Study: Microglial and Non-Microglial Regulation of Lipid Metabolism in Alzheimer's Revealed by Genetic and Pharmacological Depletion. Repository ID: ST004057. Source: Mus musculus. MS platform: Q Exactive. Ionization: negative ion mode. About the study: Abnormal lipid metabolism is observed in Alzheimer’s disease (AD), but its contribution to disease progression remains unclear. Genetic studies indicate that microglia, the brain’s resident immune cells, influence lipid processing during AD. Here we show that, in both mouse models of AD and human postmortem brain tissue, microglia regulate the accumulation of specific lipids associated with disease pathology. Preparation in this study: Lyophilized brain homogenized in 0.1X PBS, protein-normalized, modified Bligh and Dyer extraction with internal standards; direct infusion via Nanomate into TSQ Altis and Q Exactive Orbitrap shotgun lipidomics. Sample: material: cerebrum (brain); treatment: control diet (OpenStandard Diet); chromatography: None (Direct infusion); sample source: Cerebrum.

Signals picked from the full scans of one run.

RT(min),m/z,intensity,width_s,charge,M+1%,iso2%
0.84,782.493,2.6e4,34,-,-,-
0.84,798.482,2.5e4,14,-,-,-
0.84,800.930,2.4e4,4,-,-,-
0.84,974.828,2.0e4,6,-,-,-
0.84,850.927,2.0e4,4,-,-,-
0.84,725.257,1.9e4,5,-,-,-
0.84,580.279,2.7e4,23,-,-,-
0.84,892.615,2.2e4,18,-,-,-
0.84,636.231,2.1e4,12,-,-,-
0.85,787.565,2.8e4,29,-,-,-
0.85,683.469,2.5e4,37,-,-,-
0.85,673.391,2.4e4,5,-,-,-
0.85,754.572,2.3e4,4,-,-,-
0.85,743.540,2.1e4,18,-,-,-
0.85,751.502,2.1e4,6,-,-,-
0.86,909.423,2.8e4,14,-,-,-
0.86,853.575,2.8e4,22,-,-,-
0.86,868.560,2.4e4,16,-,-,-
0.86,605.246,2.1e4,12,-,-,-
0.86,714.369,2.0e4,17,-,-,-
0.86,552.271,1.8e4,5,-,-,-
0.87,692.957,2.4e4,6,-,-,-
0.87,962.970,2.1e4,8,-,-,-
0.88,893.534,2.9e4,21,-,-,-
0.88,766.513,2.6e4,5,-,-,-
0.88,595.231,2.4e4,8,-,-,-
0.88,673.551,2.3e4,12,-,-,-
0.88,866.592,2.3e4,12,-,-,-
0.88,564.341,2.1e4,7,-,-,-
0.88,608.960,2.1e4,4,-,-,-
0.88,557.386,1.9e4,7,-,-,-
0.88,768.543,1.6e4,9,-,-,-
0.89,724.264,2.7e4,19,-,-,-
0.89,803.516,2.7e4,23,-,-,-
0.90,797.438,2.6e4,9,-,-,-
0.90,879.629,2.3e4,9,-,-,-
0.90,604.323,1.8e4,6,-,-,-
0.91,658.442,2.3e4,5,-,-,-
0.91,723.475,2.2e4,3,-,-,-
0.91,887.607,2.0e4,24,-,-,-
0.91,893.441,1.8e4,6,-,-,-
0.92,574.974,2.0e4,6,-,-,-
0.93,619.443,1.9e4,3,-,-,-
0.93,876.620,1.7e4,7,-,-,-
0.95,696.485,2.9e4,5,-,-,-
0.95,723.977,2.8e4,5,-,-,-
0.95,772.394,2.6e4,7,-,-,-
0.95,772.483,2.6e4,15,-,-,-
0.95,880.508,1.9e4,3,-,-,-
0.95,801.402,1.9e4,9,-,-,-
0.95,576.970,1.7e4,4,-,-,-
0.99,734.939,2.4e4,5,-,-,-
0.99,817.932,2.0e4,3,-,-,-
0.99,582.281,1.8e4,5,-,-,-
1.00,976.420,2.4e4,6,-,-,-
1.00,800.930,2.2e4,4,-,-,-
1.00,857.928,2.0e4,8,-,-,-
1.00,639.296,1.9e4,4,-,-,-
1.00,713.491,1.8e4,4,-,-,-
1.01,760.439,2.6e4,6,-,-,-
1.01,784.484,2.3e4,12,-,-,-
1.01,850.927,2.0e4,2,-,-,-
1.01,809.430,1.9e4,3,-,-,-
1.01,773.993,1.8e4,3,-,-,-
1.01,863.654,1.7e4,4,-,-,-
1.01,754.572,1.6e4,5,-,-,-
1.01,558.963,1.6e4,6,-,-,-
1.01,640.294,1.5e4,4,-,-,-
1.02,747.476,2.6e4,10,-,-,-
1.02,820.560,2.4e4,8,-,-,-
1.02,650.941,1.6e4,4,-,-,-
1.02,805.470,1.6e4,3,-,-,-
1.02,595.282,1.5e4,8,-,-,-
1.03,844.604,2.5e4,5,-,-,-
1.03,673.392,2.4e4,4,-,-,-
1.03,712.438,2.2e4,4,-,-,-
1.03,642.961,2.2e4,29,-,-,-
1.03,630.958,2.2e4,13,-,-,-
1.03,563.118,2.1e4,10,-,-,-
1.03,747.494,2.0e4,3,-,-,-
1.03,842.587,1.9e4,4,-,-,-
1.03,739.168,1.7e4,6,-,-,-
1.03,622.955,1.6e4,6,-,-,-
1.04,823.529,2.8e4,10,-,-,-
1.04,640.946,2.4e4,13,-,-,-
1.04,605.246,2.0e4,4,-,-,-
1.05,835.563,1.6e4,8,-,-,-
1.06,782.493,1.8e4,9,-,-,-
1.07,594.238,2.3e4,3,-,-,-
1.07,868.559,2.2e4,9,-,-,-
1.07,727.000,2.0e4,4,-,-,-
1.07,558.330,1.4e4,5,-,-,-
1.08,874.927,2.7e4,6,-,-,-
1.08,697.487,2.3e4,5,-,-,-
1.09,724.447,2.5e4,7,-,-,-
1.09,835.622,2.2e4,6,-,-,-
1.09,797.513,1.8e4,7,-,-,-
1.09,894.941,1.8e4,4,-,-,-
1.09,845.644,1.7e4,7,-,-,-
1.09,895.333,1.5e4,4,-,-,-
1.10,747.977,2.6e4,12,-,-,-
1.10,772.984,2.5e4,6,-,-,-
1.10,558.591,2.3e4,5,-,-,-
1.10,576.969,1.8e4,5,-,-,-
1.10,602.507,1.8e4,11,-,-,-
1.10,798.481,1.8e4,6,-,-,-
1.10,837.581,1.7e4,6,-,-,-
1.10,789.609,1.6e4,3,-,-,-
1.11,834.562,2.4e4,8,-,-,-
1.11,766.393,1.6e4,6,-,-,-
1.12,594.238,1.5e4,5,-,-,-
1.13,580.279,2.0e4,4,-,-,-
1.13,815.560,1.9e4,6,-,-,-
1.13,706.973,1.8e4,8,-,-,-
1.13,911.556,1.4e4,3,-,-,-
1.14,650.940,1.8e4,5,-,-,-
1.17,595.231,1.8e4,4,-,-,-
1.18,605.246,2.6e4,4,-,-,-
1.18,626.443,2.5e4,18,-,-,-
1.18,766.567,2.4e4,7,-,-,-
1.18,601.258,2.4e4,10,-,-,-
1.18,574.974,2.0e4,5,-,-,-
1.18,724.517,1.8e4,4,-,-,-
1.18,564.341,1.6e4,4,-,-,-
1.18,992.417,1.4e4,5,-,-,-
1.18,774.934,2.2e4,4,-,-,-
1.18,962.970,1.9e4,12,-,-,-
1.18,725.992,1.7e4,3,-,-,-
1.19,842.587,1.9e4,6,-,-,-
1.19,736.391,1.8e4,7,-,-,-
1.19,595.913,1.8e4,5,-,-,-
1.19,730.545,1.3e4,4,-,-,-
1.24,943.423,2.1e4,6,-,-,-
1.25,759.534,2.4e4,5,-,-,-
1.25,604.965,2.1e4,15,-,-,-
1.25,739.506,2.9e4,12,-,-,-
1.25,828.513,2.9e4,9,-,-,-
1.25,772.483,2.7e4,7,-,-,-
1.25,850.927,2.2e4,5,-,-,-
1.25,940.827,1.9e4,4,-,-,-
1.25,658.442,1.9e4,8,-,-,-
1.25,841.499,1.8e4,10,-,-,-
1.25,620.863,1.7e4,5,-,-,-
1.26,789.610,2.7e4,6,-,-,-
1.26,782.494,2.4e4,4,-,-,-
1.26,855.498,2.4e4,13,-,-,-
1.26,823.529,2.2e4,6,-,-,-
1.26,934.939,2.2e4,20,-,-,-
1.28,659.446,2.0e4,6,-,-,-
1.29,568.967,2.5e4,8,-,-,-
1.30,720.469,2.6e4,4,-,-,-
1.30,842.544,2.5e4,7,-,-,-
1.30,773.993,2.5e4,11,-,-,-
1.30,721.519,2.4e4,4,-,-,-
1.30,845.563,2.2e4,4,-,-,-
1.30,853.576,2.1e4,8,-,-,-
1.30,996.971,2.0e4,8,-,-,-
1.30,694.356,1.8e4,4,-,-,-
1.31,742.383,2.7e4,5,-,-,-
1.31,642.961,2.6e4,7,-,-,-
1.31,630.375,2.6e4,6,-,-,-
1.31,911.558,2.5e4,7,-,-,-
1.31,782.431,2.4e4,4,-,-,-
1.31,604.253,2.3e4,6,-,-,-
1.31,674.375,2.3e4,9,-,-,-
1.31,823.579,2.1e4,4,-,-,-
1.32,861.546,1.8e4,16,-,-,-
1.32,657.532,2.1e4,3,-,-,-
1.35,842.588,2.7e4,4,-,-,-
1.35,807.930,1.9e4,4,-,-,-
1.36,602.251,2.3e4,11,-,-,-
1.37,628.496,2.4e4,11,-,-,-
1.37,672.952,2.2e4,4,-,-,-
1.37,768.954,2.2e4,16,-,-,-
1.38,598.358,2.1e4,4,-,-,-
1.38,594.238,2.0e4,4,-,-,-
1.38,643.947,1.9e4,4,-,-,-
1.39,657.503,2.6e4,11,-,-,-
1.40,962.970,3.0e4,9,-,-,-
1.40,773.491,2.5e4,4,-,-,-
1.40,782.432,2.3e4,4,-,-,-
1.40,844.944,2.2e4,4,-,-,-
1.41,864.567,2.3e4,10,-,-,-
1.41,861.546,2.1e4,3,-,-,-
1.41,771.530,2.0e4,4,-,-,-
1.42,552.191,2.6e4,3,-,-,-
1.42,574.974,2.1e4,3,-,-,-
1.42,618.446,2.0e4,6,-,-,-
1.45,604.324,2.6e4,11,-,-,-
1.45,654.962,2.3e4,6,-,-,-
1.47,888.933,2.9e4,5,-,-,-
1.47,893.534,2.4e4,4,-,-,-
1.48,958.628,2.9e4,10,-,-,-
1.49,842.588,2.9e4,4,-,-,-
1.49,720.470,2.7e4,4,-,-,-
1.49,784.935,2.7e4,4,-,-,-
1.50,554.968,2.7e4,3,-,-,-
1.50,745.904,2.6e4,5,-,-,-
1.51,602.251,2.5e4,7,-,-,-
1.55,831.535,2.6e4,5,-,-,-
1.57,657.532,2.9e4,4,-,-,-
1.58,742.384,2.9e4,5,-,-,-
1.60,804.952,2.8e4,3,-,-,-
1.69,699.494,2.9e4,4,-,-,-
1.70,640.295,2.9e4,5,-,-,-
1.71,653.961,2.7e4,5,-,-,-
1.73,765.524,2.7e4,4,-,-,-
1.74,841.541,2.9e4,5,-,-,-
1.74,728.009,2.6e4,4,-,-,-
1.76,723.514,2.4e4,3,-,-,-
1.86,905.618,2.7e4,9,-,-,-
1.87,745.903,2.5e4,5,-,-,-
1.87,967.922,2.4e4,4,-,-,-
1.87,767.649,3.0e4,15,-,-,-
1.87,585.471,2.9e4,11,-,-,-
1.87,704.958,2.8e4,7,-,-,-
1.87,856.508,2.6e4,4,-,-,-
1.88,779.576,2.5e4,5,-,-,-
1.90,727.508,2.6e4,4,-,-,-
1.90,916.850,2.4e4,4,-,-,-
1.91,909.640,2.7e4,5,-,-,-
1.91,604.323,2.7e4,8,-,-,-
1.91,831.535,2.6e4,4,-,-,-
1.92,602.251,2.8e4,6,-,-,-
1.92,844.641,2.6e4,5,-,-,-
1.93,724.986,2.9e4,6,-,-,-
1.97,792.436,2.8e4,7,-,-,-
1.97,570.963,2.7e4,5,-,-,-
1.97,639.460,2.6e4,7,-,-,-
1.97,695.907,2.5e4,3,-,-,-
1.98,821.854,2.1e4,4,-,-,-
1.99,723.515,2.5e4,8,-,-,-
1.99,602.970,2.4e4,4,-,-,-
2.00,575.268,2.7e4,4,-,-,-
2.00,692.444,2.9e4,12,-,-,-
2.00,622.955,2.6e4,6,-,-,-
2.01,620.417,2.5e4,6,-,-,-
2.02,758.386,2.7e4,4,-,-,-
2.05,812.577,2.7e4,5,-,-,-
2.05,807.534,2.6e4,9,-,-,-
2.06,773.490,2.7e4,4,-,-,-
2.06,853.575,2.7e4,6,-,-,-
2.06,657.532,2.7e4,9,-,-,-
2.06,797.545,2.6e4,5,-,-,-
2.07,958.789,2.9e4,5,-,-,-
2.07,720.470,2.8e4,5,-,-,-
2.07,658.938,2.8e4,5,-,-,-
2.07,794.567,2.8e4,3,-,-,-
2.07,642.457,2.6e4,9,-,-,-
2.07,804.952,2.5e4,13,-,-,-
2.07,747.476,2.3e4,4,-,-,-
2.07,765.307,2.7e4,4,-,-,-
2.08,601.514,2.8e4,9,-,-,-
2.08,726.499,2.6e4,5,-,-,-
2.08,842.430,2.5e4,4,-,-,-
2.08,974.828,2.4e4,7,-,-,-
2.09,787.394,2.9e4,5,-,-,-
2.09,700.414,2.8e4,5,-,-,-
2.09,602.507,2.6e4,7,-,-,-
2.12,929.621,2.6e4,6,-,-,-
2.13,747.977,2.9e4,9,-,-,-
2.14,832.604,2.7e4,8,-,-,-
2.14,846.647,2.6e4,5,-,-,-
2.17,561.216,2.1e4,4,-,-,-
2.18,639.461,2.9e4,3,-,-,-
2.18,985.816,2.9e4,3,-,-,-
2.18,860.590,2.6e4,5,-,-,-
2.18,825.452,2.5e4,5,-,-,-
2.19,820.560,2.9e4,12,-,-,-
2.19,596.590,2.5e4,4,-,-,-
2.20,787.394,2.8e4,3,-,-,-
2.20,817.932,2.7e4,7,-,-,-
2.20,993.421,2.6e4,9,-,-,-
2.20,774.526,2.5e4,4,-,-,-
2.20,641.553,2.1e4,4,-,-,-
2.21,721.499,2.7e4,4,-,-,-
2.21,736.437,2.6e4,5,-,-,-
2.21,801.545,2.2e4,5,-,-,-
2.21,807.533,2.9e4,8,-,-,-
2.22,674.375,2.6e4,4,-,-,-
2.24,576.469,3.0e4,18,-,-,-
2.26,758.386,2.8e4,10,-,-,-
2.26,728.009,2.7e4,6,-,-,-
2.26,850.520,2.6e4,6,-,-,-
2.27,893.534,2.7e4,11,-,-,-
2.28,836.941,2.8e4,8,-,-,-
2.28,592.965,2.8e4,13,-,-,-
2.28,804.953,2.5e4,5,-,-,-
2.31,977.784,2.9e4,7,-,-,-
2.31,860.589,2.8e4,4,-,-,-
2.31,825.452,2.6e4,6,-,-,-
2.31,805.470,2.5e4,21,-,-,-
2.31,796.444,2.4e4,9,-,-,-
2.31,866.591,2.4e4,6,-,-,-
2.32,610.539,3.0e4,21,-,-,-
2.32,826.553,2.9e4,39,-,-,-
2.32,744.433,2.6e4,8,-,-,-
2.32,936.838,2.4e4,4,-,-,-
2.32,916.850,2.3e4,7,-,-,-
2.34,723.514,2.9e4,6,-,-,-
2.34,596.590,2.9e4,5,-,-,-
2.34,712.368,2.9e4,17,-,-,-
2.34,823.529,2.8e4,15,-,-,-
2.34,608.459,2.5e4,12,-,-,-
2.36,656.941,2.4e4,7,-,-,-
2.38,779.560,2.8e4,6,-,-,-
2.38,801.545,2.1e4,4,-,-,-
2.39,638.294,2.9e4,6,-,-,-
2.39,668.961,2.7e4,5,-,-,-
2.39,738.958,2.6e4,6,-,-,-
2.40,576.469,2.9e4,5,-,-,-
2.40,860.589,2.9e4,4,-,-,-
2.40,667.322,2.7e4,16,-,-,-
2.40,760.985,2.7e4,6,-,-,-
2.40,844.641,2.6e4,4,-,-,-
2.41,787.852,2.8e4,30,-,-,-
2.41,668.581,2.6e4,12,-,-,-
2.41,892.945,2.3e4,7,-,-,-
2.41,893.534,2.6e4,6,-,-,-
2.41,855.498,2.2e4,3,-,-,-
2.44,936.838,2.9e4,8,-,-,-
2.44,846.526,2.6e4,4,-,-,-
2.45,688.549,2.3e4,5,-,-,-
2.46,567.948,2.8e4,4,-,-,-
2.47,909.423,2.9e4,5,2,93,-
2.47,866.592,2.8e4,14,-,-,-
2.47,830.589,2.8e4,3,-,-,-
2.47,586.862,2.3e4,5,-,-,-
2.47,691.500,2.3e4,4,-,-,-
2.48,640.946,2.8e4,5,-,-,-
2.48,759.534,2.7e4,7,-,-,-
2.48,977.785,2.5e4,7,-,-,-
2.48,792.952,2.3e4,6,-,-,-
2.48,717.524,2.0e4,5,-,-,-
2.49,836.941,2.6e4,5,-,-,-
2.50,768.954,2.6e4,5,-,-,-
2.50,625.292,2.4e4,5,-,-,-
2.51,570.963,2.0e4,2,-,-,-
2.52,861.546,2.8e4,11,-,-,-
2.55,944.803,2.4e4,5,-,-,-
2.55,835.486,2.4e4,11,-,-,-
2.55,768.543,2.8e4,3,-,-,-
2.55,552.271,2.6e4,9,-,-,-
2.55,754.572,2.6e4,6,-,-,-
2.55,556.419,2.2e4,8,-,-,-
2.55,641.553,2.0e4,4,-,-,-
2.56,944.540,2.8e4,5,-,-,-
2.56,684.539,2.8e4,15,-,-,-
2.56,990.921,2.8e4,10,-,-,-
2.56,576.446,2.6e4,4,-,-,-
2.56,893.534,2.5e4,12,-,-,-
2.56,710.444,2.5e4,4,-,-,-
2.56,824.935,2.4e4,6,-,-,-
2.57,682.534,2.6e4,12,-,-,-
2.57,973.548,2.5e4,4,-,-,-
2.57,586.272,2.5e4,3,-,-,-
2.57,726.959,2.5e4,6,-,-,-
2.57,784.483,2.4e4,5,-,-,-
2.57,818.485,2.4e4,10,-,-,-
2.57,575.315,2.2e4,12,-,-,-
2.58,566.951,2.7e4,7,-,-,-
2.58,948.838,2.5e4,4,-,-,-
2.61,561.216,2.1e4,4,-,-,-
2.62,802.406,2.7e4,5,-,-,-
2.62,779.576,2.2e4,3,-,-,-
2.62,758.387,2.6e4,7,-,-,-
2.62,823.530,2.2e4,6,-,-,-
2.63,902.949,2.8e4,4,-,-,-
2.63,769.390,2.6e4,8,-,-,-
2.63,836.941,2.5e4,8,-,-,-
2.63,656.941,2.0e4,4,-,-,-
2.64,724.941,2.7e4,8,-,-,-
2.64,559.471,2.6e4,32,-,-,-
2.64,959.923,2.4e4,6,-,-,-
2.65,732.527,2.6e4,9,-,-,-
2.65,846.647,2.3e4,7,-,-,-
2.66,859.426,2.7e4,5,-,-,-
2.67,586.271,2.9e4,4,-,-,-
2.68,767.649,2.8e4,4,-,-,-
2.68,909.640,2.7e4,7,-,-,-
2.69,830.589,2.8e4,6,-,-,-
2.69,789.610,2.7e4,5,-,-,-
2.69,688.549,2.7e4,25,-,-,-
2.69,567.533,2.6e4,10,-,-,-
2.69,591.475,2.5e4,9,-,-,-
2.69,576.446,2.5e4,6,-,-,-
2.69,658.947,2.4e4,5,-,-,-
2.69,842.587,2.1e4,5,-,-,-
2.69,567.948,2.9e4,12,-,-,-
2.69,838.538,2.8e4,3,-,-,-
2.69,729.560,2.2e4,4,-,-,-
2.70,614.304,3.0e4,3,-,-,-
2.70,615.521,2.1e4,4,-,-,-
2.71,557.387,2.7e4,7,-,-,-
2.72,796.445,3.0e4,9,-,-,-
2.72,787.566,2.7e4,21,-,-,-
2.72,723.476,2.6e4,6,-,-,-
2.73,815.561,2.4e4,3,-,-,-
2.73,680.954,2.2e4,6,-,-,-
2.74,825.452,2.9e4,12,-,-,-
